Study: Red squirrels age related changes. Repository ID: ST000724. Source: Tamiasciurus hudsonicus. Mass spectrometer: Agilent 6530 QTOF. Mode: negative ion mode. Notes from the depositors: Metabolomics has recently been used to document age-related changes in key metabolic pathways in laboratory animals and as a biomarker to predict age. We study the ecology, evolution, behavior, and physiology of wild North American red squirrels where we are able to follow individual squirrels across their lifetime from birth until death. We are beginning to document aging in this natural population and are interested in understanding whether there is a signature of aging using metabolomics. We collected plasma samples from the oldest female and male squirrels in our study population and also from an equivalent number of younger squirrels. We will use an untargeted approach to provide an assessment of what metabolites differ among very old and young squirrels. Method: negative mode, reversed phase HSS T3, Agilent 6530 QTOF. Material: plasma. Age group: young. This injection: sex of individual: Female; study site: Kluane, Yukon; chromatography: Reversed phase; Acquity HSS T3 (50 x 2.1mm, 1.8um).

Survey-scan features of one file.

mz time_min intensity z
160.842 0.50 1.1e4 -
162.839 0.50 1.0e4 -
158.978 0.51 1.0e4 -
316.948 0.55 2.0e5 1
248.960 0.55 2.0e5 1
452.923 0.55 1.5e5 1
520.911 0.55 1.5e5 1
384.936 0.55 1.5e5 1
588.899 0.55 1.4e5 1
656.886 0.55 9.0e4 1
724.873 0.55 8.3e4 -
792.861 0.55 6.8e4 1
860.849 0.55 4.6e4 -
928.836 0.55 3.3e4 1
604.872 0.55 3.0e4 1
996.825 0.55 2.5e4 1
826.855 0.55 2.3e4 -
672.859 0.55 2.2e4 -
468.897 0.55 2.2e4 1
740.846 0.55 2.1e4 -
758.867 0.55 2.0e4 -
808.835 0.55 1.9e4 -
834.843 0.55 1.4e4 -
970.817 0.55 1.2e4 -
112.986 0.56 3.1e5 1
180.972 0.56 7.7e4 1
536.884 0.56 2.6e4 1
400.909 0.56 1.3e4 1
332.922 0.56 1.1e4 -
374.906 0.57 3.8e4 -
442.894 0.57 3.5e4 -
510.881 0.57 3.4e4 1
646.855 0.57 2.2e4 -
308.915 0.57 1.8e4 -
376.904 0.57 1.2e4 -
526.857 0.57 8.9e3 -
102.957 0.58 6.8e4 -
238.931 0.58 5.2e4 -
306.918 0.58 5.0e4 -
296.890 0.58 4.5e4 -
228.902 0.58 3.2e4 -
298.887 0.58 2.8e4 -
364.877 0.58 2.5e4 -
104.954 0.58 2.4e4 -
240.928 0.58 1.7e4 -
170.944 0.58 1.7e4 -
366.874 0.58 1.4e4 -
354.848 0.58 1.4e4 -
492.820 0.58 1.1e4 -
422.836 0.58 1.1e4 -
550.778 0.58 9.0e3 -
286.861 0.59 3.1e4 -
288.859 0.59 2.9e4 -
230.900 0.59 1.8e4 -
356.846 0.59 1.4e4 -
290.856 0.59 1.0e4 -
278.830 0.59 3.3e4 -
276.833 0.59 2.6e4 -
220.871 0.59 1.6e4 -
280.826 0.59 1.5e4 -
218.874 0.59 1.5e4 -
346.817 0.59 1.3e4 -
344.820 0.59 9.0e3 -
225.062 0.60 2.5e4 -
154.062 0.60 1.8e4 -
336.788 0.60 1.1e4 -
179.056 0.61 5.9e4 1
94.926 0.61 4.6e4 -
89.025 0.61 1.4e4 -
92.929 0.62 7.9e4 -
268.802 0.62 7.2e4 -
270.799 0.62 4.5e4 -
266.804 0.62 4.4e4 -
150.887 0.62 4.2e4 -
152.884 0.62 3.9e4 -
210.843 0.62 3.2e4 -
326.760 0.62 2.7e4 -
208.846 0.62 2.5e4 -
328.757 0.62 2.2e4 -
560.592 0.62 2.1e4 -
444.674 0.62 1.9e4 -
502.633 0.62 1.9e4 -
442.678 0.62 1.8e4 -
212.840 0.62 1.7e4 -
562.589 0.62 1.7e4 -
384.719 0.62 1.6e4 -
386.716 0.62 1.6e4 -
558.595 0.62 1.5e4 -
272.795 0.62 1.4e4 -
154.881 0.62 1.4e4 -
504.630 0.62 1.3e4 -
324.764 0.62 1.3e4 -
500.635 0.62 1.3e4 -
446.671 0.62 1.2e4 -
203.021 0.62 1.1e4 -
284.775 0.62 9.9e3 -
564.585 0.62 9.8e3 -
96.923 0.62 8.9e3 -
330.754 0.62 8.8e3 -
620.548 0.62 7.9e3 -
145.062 0.63 7.6e4 -
195.052 0.63 3.6e4 -
61.990 0.63 3.5e4 -
260.982 0.63 3.1e4 1
325.126 0.63 2.8e4 1
242.054 0.63 2.6e4 -
124.008 0.63 2.1e4 -
118.052 0.63 1.5e4 -
146.051 0.63 1.4e4 -
215.034 0.64 2.3e6 1
217.162 0.64 5.7e4 -
367.107 0.64 4.3e4 1
219.045 0.64 4.1e4 1
174.089 0.64 3.8e4 1
258.983 0.64 1.9e4 -
210.066 0.64 1.2e4 1
152.049 0.64 9.4e3 -
366.111 0.64 9.0e3 -
163.025 0.64 9.0e3 -
165.041 0.64 8.3e3 -
191.020 0.64 8.2e3 -
157.037 0.65 9.5e4 1
315.094 0.65 2.0e4 -
955.972 0.65 1.1e4 1
135.030 0.66 2.5e5 1
130.063 0.66 1.4e4 -
185.022 0.67 1.9e4 -
160.842 0.67 1.1e4 -
162.839 0.67 9.8e3 -
133.014 0.68 9.6e4 -
377.086 0.68 5.0e4 1
191.054 0.68 3.1e4 -
264.058 0.68 3.0e4 1
256.059 0.68 2.3e4 -
254.982 0.68 1.9e4 -
228.081 0.68 1.6e4 -
286.041 0.68 1.6e4 -
149.045 0.68 1.5e4 1
274.104 0.68 1.5e4 -
435.044 0.68 1.2e4 1
199.037 0.68 1.1e4 -
243.061 0.68 1.0e4 -
343.998 0.68 1.0e4 1
197.808 0.69 5.7e4 -
195.811 0.69 4.9e4 1
199.804 0.69 2.7e4 1
146.047 0.69 2.2e4 -
167.021 0.69 2.0e4 -
144.030 0.69 1.6e4 -
119.035 0.69 1.5e4 1
173.092 0.69 1.1e4 -
207.050 0.69 8.8e3 -
105.019 0.71 1.7e4 -
145.014 0.72 6.4e4 -
279.039 0.72 2.7e4 1
145.056 0.72 1.7e4 -
134.010 0.72 1.3e4 -
101.025 0.72 1.1e4 -
202.973 0.72 1.1e4 -
87.009 0.72 1.1e4 -
144.967 0.72 1.0e4 -
224.959 0.72 7.9e3 -
175.025 0.74 1.7e4 -
191.020 0.75 3.1e4 1
112.986 0.81 8.5e3 -
146.983 0.86 3.7e4 1
258.997 0.86 9.2e3 -
269.087 0.87 2.5e4 1
208.974 0.87 1.3e4 1
201.038 0.88 1.2e5 1
125.001 0.88 2.6e4 -
313.051 0.88 1.4e4 1
126.999 0.88 9.8e3 -
187.042 0.89 3.9e4 -
186.044 0.89 1.0e4 -
145.014 0.92 2.4e4 -
185.994 0.92 9.0e3 -
218.066 0.92 8.5e3 -
128.035 0.93 2.2e5 1
240.049 0.93 2.5e4 1
372.105 0.93 8.7e3 1
243.062 0.94 1.3e4 1
346.055 0.94 1.1e4 -
175.025 0.96 9.4e3 -
89.025 0.99 9.5e5 1
179.056 0.99 7.2e4 -
333.093 0.99 9.1e3 1
225.062 1.00 1.1e4 1
167.020 1.02 3.6e4 1
189.041 1.02 2.2e4 1
115.004 1.04 1.8e4 1
191.020 1.05 2.5e4 1
157.012 1.08 1.1e4 -
135.031 1.10 4.9e4 1
197.807 1.16 1.0e4 -
195.810 1.21 8.7e3 -
128.035 1.22 9.7e4 1
115.003 1.26 8.6e3 1
151.026 1.29 6.4e4 1
180.066 1.34 5.6e4 1
117.019 1.34 7.4e4 1
279.039 1.35 6.6e4 1
209.012 1.37 1.5e4 1
243.062 1.39 2.0e4 1
289.067 1.39 1.7e4 1
189.040 1.41 1.3e4 1
160.998 1.45 9.5e3 -
130.050 1.47 9.5e3 -
215.046 1.47 7.9e3 1
160.842 1.49 1.4e4 -
161.045 1.53 1.6e4 -
103.040 1.54 3.0e4 1
117.019 1.54 1.6e4 1
229.069 1.54 1.5e4 1
162.839 1.54 1.2e4 -
171.027 1.54 1.5e4 -
215.041 1.54 1.1e4 1
130.087 1.62 6.4e4 1
198.074 1.62 1.1e4 1
215.036 1.62 9.7e3 -
129.061 1.72 8.4e4 -
302.066 1.81 9.8e3 -
267.074 1.88 1.9e5 1
303.051 1.88 3.1e4 -
535.154 1.88 1.7e4 1
335.061 1.88 1.4e4 1
305.048 1.88 1.0e4 1
160.044 1.92 3.1e4 1
115.040 2.35 6.5e4 1
293.054 2.53 8.6e3 -
164.071 2.57 1.8e5 1
188.986 2.57 8.4e4 1
232.059 2.57 2.4e4 1
351.132 2.57 1.0e4 1
222.030 2.57 8.9e3 -
683.266 2.57 8.6e3 1
117.055 2.59 1.4e4 1
144.066 2.62 9.5e3 -
136.991 2.90 2.0e4 1
117.056 3.07 1.4e4 1
218.103 3.38 4.2e4 1
117.056 3.61 6.0e4 1
145.051 3.67 6.7e4 1
203.083 3.68 3.1e5 1
409.168 3.68 6.7e4 1
407.173 3.68 6.1e4 1
239.059 3.68 2.5e4 1
429.155 3.68 2.1e4 1
261.041 3.68 1.3e4 1
271.070 3.70 1.6e4 -
273.065 3.70 8.7e3 -
181.050 3.92 2.0e4 1
254.081 3.95 3.7e4 1
218.104 3.95 2.9e4 1
285.062 4.10 4.5e4 1
129.056 4.48 1.6e5 1
197.042 4.50 1.0e4 1
129.056 4.89 2.3e5 1
197.043 4.89 1.2e4 1
178.051 4.92 6.1e4 1
160.842 4.93 8.0e3 -
137.037 5.46 3.2e4 1
205.024 5.46 1.8e4 1
194.996 5.46 1.2e4 1
297.064 5.46 1.0e4 1
131.071 5.66 9.4e3 1
192.066 5.76 2.2e5 1
260.054 5.76 1.6e4 1
228.042 5.76 9.3e3 1
212.979 5.77 4.0e4 1
168.989 5.77 2.8e4 1
385.141 5.77 9.7e3 1
165.019 5.90 2.3e4 1
131.071 6.31 1.0e4 1
231.077 6.45 1.7e4 1
361.129 6.51 2.3e4 1
131.071 6.56 1.3e4 1
345.134 6.74 2.4e4 1
165.055 7.23 1.2e4 1
172.098 7.34 1.4e4 1
966.001 7.41 3.0e4 1
119.036 7.41 9.7e3 -
112.986 7.48 1.5e4 -
345.135 7.56 7.3e4 1
165.032 7.65 1.4e4 1
145.043 7.80 8.4e3 -
295.083 8.01 1.5e4 1
245.093 8.12 9.3e3 1
137.024 8.42 2.5e4 1
173.082 8.46 1.8e4 1
413.122 8.62 3.9e4 -
505.976 8.63 1.6e4 -
816.142 8.64 1.3e4 -
691.506 8.66 1.6e5 -
691.278 8.67 2.2e6 1
345.135 8.67 1.5e6 1
713.260 8.67 2.1e5 1
381.112 8.67 1.3e5 1
693.510 8.67 1.3e4 -
239.144 8.67 9.4e3 1
818.140 8.67 9.5e3 -
507.974 8.68 1.5e4 1
414.125 8.71 8.8e3 -
403.093 8.72 1.1e4 -
343.086 8.93 8.0e3 1
347.151 9.07 2.3e5 1
695.308 9.07 3.6e4 1
383.127 9.07 3.1e4 1
415.137 9.07 2.1e4 1
717.289 9.07 1.0e4 1
405.109 9.07 8.3e3 1
429.212 10.09 1.1e4 1
179.035 10.67 1.7e4 1
349.106 10.87 8.7e3 1
359.135 10.87 8.4e3 1
481.117 10.93 8.1e3 1
187.097 10.95 8.2e4 1
209.079 10.95 9.2e3 1
966.001 10.98 6.5e4 1
955.970 10.98 2.1e4 1
119.036 10.98 1.6e4 1
419.135 11.83 9.7e3 1
199.097 12.33 8.0e3 1
413.182 12.45 1.6e4 1
395.163 13.59 8.3e3 1
261.113 13.61 1.2e4 1
407.208 14.04 8.7e4 1
397.179 14.04 5.0e4 1
427.197 14.16 2.1e4 1
427.197 14.42 1.3e4 1
514.284 14.49 8.6e3 1
429.213 14.67 1.9e4 1
215.128 15.09 8.9e3 1
401.124 15.42 2.5e4 1
253.144 15.93 1.3e4 1
242.176 16.00 8.6e3 1
449.128 16.04 1.7e4 1
185.118 16.05 2.0e4 1
247.134 16.87 8.9e3 1
329.233 16.95 1.6e4 1
343.176 17.01 2.9e4 1
309.170 17.48 9.9e3 1
187.134 17.51 1.3e5 1
255.121 17.51 1.1e4 1
194.082 17.54 5.6e4 1
293.176 17.58 2.6e4 1
594.305 17.94 1.5e4 1
541.337 18.04 1.6e4 1
594.305 18.09 1.4e4 1
259.191 18.13 2.1e4 1
257.176 18.16 1.0e4 1
660.168 18.47 1.8e4 1
395.208 18.48 8.4e3 1
582.272 18.56 3.9e4 1
572.243 18.56 9.2e3 -
514.286 18.56 1.2e6 1
435.203 18.59 2.4e4 1
215.165 18.68 9.2e3 1
531.310 19.07 9.5e3 1
541.339 19.08 3.0e4 1
437.219 19.43 1.4e4 1
315.196 19.47 8.5e3 1
556.325 19.57 1.4e4 1
525.344 19.69 1.2e5 1
515.315 19.69 3.0e4 1
287.223 19.81 1.5e4 1
277.179 19.97 9.4e3 1
515.316 20.02 1.5e5 1
995.660 20.02 4.6e4 1
525.345 20.03 7.5e5 1
309.207 20.14 3.0e4 1
498.290 20.20 9.9e4 1
257.175 20.20 9.5e3 -
311.222 20.26 2.3e4 1
611.380 20.34 8.2e3 1
385.223 20.42 2.9e4 1
221.155 20.45 1.3e4 1
809.433 20.52 8.4e3 1
397.223 20.54 3.1e4 1
407.280 20.60 2.3e4 1
667.407 20.60 2.0e4 1
498.290 20.60 1.5e4 1
335.223 20.68 1.1e4 1
344.223 20.87 1.5e4 1
315.254 20.88 3.0e4 1
537.380 21.07 1.2e4 1
399.238 21.17 1.5e4 1
317.212 21.22 1.1e4 1
250.144 21.22 1.7e4 1
309.207 21.23 1.5e4 1
315.255 21.29 1.6e5 1
351.231 21.29 1.8e4 1
383.242 21.29 1.2e4 1
285.207 21.30 1.2e4 1
265.148 21.41 2.2e4 1
295.228 21.46 2.6e4 1
271.228 21.46 1.9e4 1
315.197 21.56 1.6e4 1
376.201 21.57 2.7e4 2
753.407 21.57 2.7e4 1
